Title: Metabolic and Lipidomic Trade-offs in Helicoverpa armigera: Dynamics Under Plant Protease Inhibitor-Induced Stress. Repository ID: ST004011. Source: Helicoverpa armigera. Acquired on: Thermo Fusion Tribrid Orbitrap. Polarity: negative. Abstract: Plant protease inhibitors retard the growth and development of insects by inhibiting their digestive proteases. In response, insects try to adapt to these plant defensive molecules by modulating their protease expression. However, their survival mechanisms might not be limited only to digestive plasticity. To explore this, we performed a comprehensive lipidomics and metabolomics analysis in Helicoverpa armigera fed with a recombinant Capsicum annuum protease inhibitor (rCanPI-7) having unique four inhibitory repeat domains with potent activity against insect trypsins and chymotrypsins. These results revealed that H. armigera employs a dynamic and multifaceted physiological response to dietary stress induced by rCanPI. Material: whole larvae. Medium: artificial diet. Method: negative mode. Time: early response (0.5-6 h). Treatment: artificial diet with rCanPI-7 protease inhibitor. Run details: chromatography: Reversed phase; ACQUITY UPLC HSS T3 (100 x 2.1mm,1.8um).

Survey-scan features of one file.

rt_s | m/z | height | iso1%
1063 | 885.8148 | 3.8e4 | 34
1063 | 987.2983 | 1.8e4 | -
1063 | 885.3174 | 1.8e4 | 86
1063 | 1089.2800 | 1.6e4 | -
1063 | 1097.7669 | 1.4e4 | -
1063 | 549.8920 | 1.3e4 | -
1063 | 409.0977 | 1.3e4 | -
1063 | 342.1133 | 1.3e4 | -
1063 | 384.9509 | 1.1e4 | -
1064 | 953.3047 | 1.6e4 | 77
1064 | 725.9648 | 1.2e4 | -
1064 | 858.8090 | 1.1e4 | -
1064 | 707.8458 | 1.0e4 | -
1066 | 1123.7717 | 3.6e4 | -
1066 | 1157.7640 | 3.1e4 | -
1066 | 1022.2907 | 1.5e4 | -
1066 | 1081.7909 | 1.3e4 | -
1066 | 452.9427 | 1.2e4 | -
1066 | 588.9257 | 1.2e4 | -
1066 | 1158.2653 | 1.2e4 | -
1066 | 700.9139 | 1.1e4 | -
1068 | 990.1408 | 1.6e4 | -
1068 | 1123.2736 | 1.3e4 | -
1072 | 1192.7616 | 1.7e4 | -
